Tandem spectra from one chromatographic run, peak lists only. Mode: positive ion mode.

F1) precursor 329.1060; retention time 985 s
151.0748  100%; 147.0810  15%; 152.0739  12%; 133.0638  10%; 81.0329  8%; 83.0495  8%; 109.0669  7%; 95.0130  7%; 123.0791  7%; 121.0992  7%; 121.0183  6%; 115.0234  5%; 129.0695  4%; 229.1317  3%; 175.0776  3%; 73.0072  3%; 173.1003  3%; 163.0235  3%

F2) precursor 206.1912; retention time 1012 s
121.1011  100%; 93.0701  94%; 81.0696  58%; 107.0848  35%; 79.0542  25%; 95.0855  18%; 91.0536  16%; 69.0686  14%; 149.1327  12%; 123.1173  11%; 122.1041  11%; 105.0706  10%; 77.0387  9%; 109.1008  9%; 67.0549  9%; 94.0738  9%; 135.1155  8%; 82.0729  5%; 108.0896  4%

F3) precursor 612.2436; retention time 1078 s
151.0758  100%; 249.1521  15%; 83.0486  13%; 152.0771  11%; 147.0789  10%; 297.1239  7%; 97.0980  5%; 271.0660  5%

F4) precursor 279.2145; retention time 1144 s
81.0706  100%; 95.0855  78%; 67.0538  70%; 109.1035  49%; 123.1172  28%; 79.0522  19%; 69.0692  14%; 93.0697  13%; 137.1343  13%; 110.1434  9%; 149.0158  8%; 121.1013  7%; 82.0729  7%; 107.0904  7%; 108.0877  7%; 151.1470  7%; 83.0452  5%

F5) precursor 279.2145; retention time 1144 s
95.0851  100%; 81.0699  93%; 67.0538  64%; 109.1013  33%; 123.1177  24%; 79.0545  10%; 96.0885  9%; 149.1302  8%; 83.0852  8%; 135.1160  8%; 121.1011  8%; 107.0869  7%; 119.0891  7%; 97.0987  7%; 69.0693  6%; 93.0718  5%; 137.1304  5%; 82.0698  5%; 83.0485  5%; 85.0640  4%; 68.0577  4%; 124.1184  4%

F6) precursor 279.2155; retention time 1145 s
81.0690  100%; 95.0853  99%; 67.0543  86%; 109.1019  48%; 123.1170  27%; 107.0831  12%; 69.0687  11%; 137.1318  10%; 79.0546  10%; 96.0915  9%; 83.0507  9%; 93.0679  9%; 110.1046  8%; 147.1160  7%; 83.0866  6%; 121.0980  6%; 68.0600  6%; 133.1008  5%; 91.0530  5%; 97.1011  5%; 94.0726  4%; 97.0628  4%

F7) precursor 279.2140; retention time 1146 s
67.0538  100%; 81.0702  94%; 95.0853  87%; 109.1007  61%; 123.1172  19%; 93.0710  12%; 107.0858  12%; 110.1065  9%; 121.1009  9%; 79.0549  9%; 82.0716  9%; 83.0852  8%; 96.0886  6%; 69.0711  5%; 173.1253  5%; 137.1334  5%; 65.0365  5%; 135.1138  4%; 97.1013  4%; 147.1181  4%; 91.0532  4%; 83.0486  4%

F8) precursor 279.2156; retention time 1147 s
81.0696  100%; 67.0538  67%; 95.0862  65%; 109.1011  33%; 123.1166  25%; 121.1012  8%; 137.1329  8%; 96.0909  7%; 93.0696  7%; 107.0844  6%; 79.0571  5%; 91.0550  5%; 97.1052  4%; 69.0671  4%; 82.0728  3%; 97.0623  3%; 161.1322  3%

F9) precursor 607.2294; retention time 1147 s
547.2346  100%; 199.1565  83%; 83.0495  60%

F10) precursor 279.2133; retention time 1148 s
95.0855  100%; 81.0702  86%; 67.0546  81%; 109.1003  46%; 123.1147  24%; 79.0559  10%; 121.0979  10%; 93.0696  9%; 131.0877  7%; 119.0856  7%; 69.0695  6%; 107.0865  6%; 68.0577  6%; 82.0692  6%; 83.0854  5%; 135.1176  5%; 137.1332  4%; 83.0508  4%; 147.1519  4%; 65.0413  3%; 149.1304  3%; 163.1167  3%

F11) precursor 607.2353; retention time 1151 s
547.2312  100%; 547.3345  74%; 519.2500  63%

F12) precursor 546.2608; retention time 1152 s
151.0747  100%; 83.0507  17%; 183.0416  13%; 181.1195  13%; 183.0712  9%; 249.1614  8%; 152.0750  7%; 263.1096  7%; 213.1302  7%; 193.0801  7%; 232.1392  7%; 431.2032  6%; 173.0975  6%; 281.1109  6%; 263.1714  6%; 544.3198  6%; 93.0867  5%; 392.2791  5%; 111.1070  5%; 231.1311  5%; 109.0620  4%

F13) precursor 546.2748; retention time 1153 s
151.0757  100%; 83.0498  13%; 183.0461  12%; 152.0772  10%; 181.1180  10%; 249.1447  8%; 135.1175  8%; 544.3427  8%; 263.1350  7%; 281.1154  6%; 333.1189  6%; 165.0594  6%; 133.0635  5%; 175.0777  5%; 193.0836  5%; 307.1975  5%; 81.0674  4%

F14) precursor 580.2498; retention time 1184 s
151.0760  100%; 249.1469  19%; 231.1357  10%; 152.0726  7%; 83.0493  7%; 250.1512  5%; 123.1052  3%

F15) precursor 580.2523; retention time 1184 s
151.0754  100%; 249.1465  18%; 152.0789  10%; 231.1415  7%; 250.1563  5%; 83.0501  4%; 133.0629  3%

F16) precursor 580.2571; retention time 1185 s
151.0749  100%; 249.1477  23%; 152.0790  11%; 231.1381  5%; 250.1468  4%

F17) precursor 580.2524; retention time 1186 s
151.0751  100%; 249.1481  26%; 152.0771  12%; 250.1472  7%; 231.1371  5%; 83.0491  4%

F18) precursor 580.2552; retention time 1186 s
151.0746  100%; 249.1465  25%; 152.0781  12%; 250.1482  4%; 231.1418  4%

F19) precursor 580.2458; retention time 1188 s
151.0760  100%; 249.1498  26%; 152.0770  11%; 231.1362  9%; 83.0464  7%; 250.1515  4%

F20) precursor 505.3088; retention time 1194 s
151.0742  100%; 205.1923  26%; 152.0772  13%; 175.0741  12%; 147.0796  10%; 297.2234  9%; 133.0650  9%; 135.1128  5%; 83.0491  5%; 133.1005  5%; 213.1268  5%; 95.0189  4%

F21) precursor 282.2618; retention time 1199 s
83.0843  100%; 69.0693  91%; 97.1006  70%; 81.0690  47%; 93.0684  35%; 95.0849  31%; 100.0754  30%; 114.0953  27%; 71.0881  27%; 85.0994  22%; 97.0680  22%; 121.1028  22%; 107.0885  22%; 86.0597  21%; 72.0424  18%; 109.1016  18%; 135.1193  17%; 67.0529  15%; 125.0988  14%; 111.1196  13%; 79.0555  13%; 123.1159  12%

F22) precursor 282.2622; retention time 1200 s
83.0854  100%; 69.0705  85%; 97.1015  82%; 81.0700  40%; 95.0849  35%; 111.1180  31%; 97.0648  30%; 114.0903  30%; 86.0592  30%; 100.0771  29%; 121.1012  27%; 71.0851  26%; 85.1014  22%; 139.1112  20%; 107.0876  20%; 111.0819  19%; 135.1185  19%; 109.1024  16%; 83.0485  15%; 149.1335  15%; 67.0561  14%; 125.0943  12%

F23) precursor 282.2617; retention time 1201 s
83.0852  100%; 69.0691  88%; 97.1007  68%; 71.0851  35%; 81.0710  32%; 97.0644  32%; 95.0868  31%; 100.0758  31%; 114.0902  27%; 107.0845  22%; 93.0710  22%; 111.1162  21%; 135.1158  20%; 86.0594  19%; 109.1025  19%; 67.0541  18%; 121.1010  18%; 111.0802  18%; 125.0937  16%; 85.1015  16%; 79.0546  13%; 123.1169  11%

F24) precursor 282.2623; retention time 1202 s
83.0841  100%; 69.0696  96%; 97.1015  71%; 95.0856  42%; 100.0766  37%; 111.1162  31%; 97.0640  30%; 71.0857  28%; 81.0702  27%; 93.0699  26%; 67.0542  26%; 85.1006  20%; 114.0917  19%; 86.0585  19%; 135.1167  19%; 111.0805  19%; 121.0992  19%; 107.0872  18%; 128.1055  16%; 149.1311  15%; 109.1022  13%; 125.0979  12%

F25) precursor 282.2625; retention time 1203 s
83.0851  100%; 69.0705  71%; 97.1015  53%; 100.0750  33%; 81.0684  31%; 114.0913  30%; 95.0855  28%; 71.0854  24%; 86.0622  23%; 97.0658  22%; 111.1174  21%; 111.0830  21%; 85.1017  20%; 135.1175  19%; 109.1000  16%; 121.1022  16%; 79.0541  15%; 107.0876  14%; 93.0714  14%; 128.1070  13%; 83.0486  12%; 125.0969  11%

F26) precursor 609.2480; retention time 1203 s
591.2578  100%; 253.1438  91%; 528.7311  81%; 595.1537  70%

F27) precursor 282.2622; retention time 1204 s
83.0853  100%; 69.0693  77%; 97.1009  61%; 97.0643  41%; 93.0692  29%; 81.0699  27%; 100.0759  26%; 95.0855  26%; 121.1026  24%; 135.1173  24%; 111.0802  22%; 71.0849  21%; 109.0999  20%; 85.0998  18%; 125.0953  16%; 114.0916  16%; 111.1154  16%; 107.0860  15%; 79.0535  15%; 83.0471  14%; 67.0527  14%; 84.0856  11%

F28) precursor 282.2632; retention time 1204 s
69.0691  100%; 83.0851  87%; 97.1010  61%; 111.1161  31%; 81.0699  29%; 97.0658  29%; 107.0846  26%; 100.0764  26%; 114.0900  25%; 93.0715  24%; 95.0860  24%; 111.0795  23%; 121.1011  22%; 86.0589  21%; 71.0850  21%; 135.1142  20%; 67.0538  18%; 109.1020  17%; 128.1056  17%; 83.0494  15%; 85.1010  13%; 98.1019  9%

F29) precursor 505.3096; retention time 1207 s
151.0764  100%; 205.1951  39%; 147.0793  12%; 149.1345  12%; 152.0800  11%; 133.0658  10%; 175.0724  9%; 83.0493  6%; 109.1005  6%; 206.2017  5%; 119.0850  5%; 135.0742  5%; 297.2307  4%; 213.1551  4%

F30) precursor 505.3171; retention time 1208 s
151.0746  100%; 205.1920  27%; 149.1325  18%; 152.0759  14%; 133.0632  13%; 147.0825  11%; 175.0800  11%; 213.1258  8%; 297.2178  8%; 83.0523  7%; 135.1128  7%; 93.0675  7%; 215.1439  5%; 95.0838  5%; 193.0918  5%; 332.1979  5%; 184.0636  5%

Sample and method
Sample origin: Eremophila macgillivrayi
Acquired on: micrOTOF-Q II
Phylogenetic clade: h
Material: leaf extract
Setting: eremean
Data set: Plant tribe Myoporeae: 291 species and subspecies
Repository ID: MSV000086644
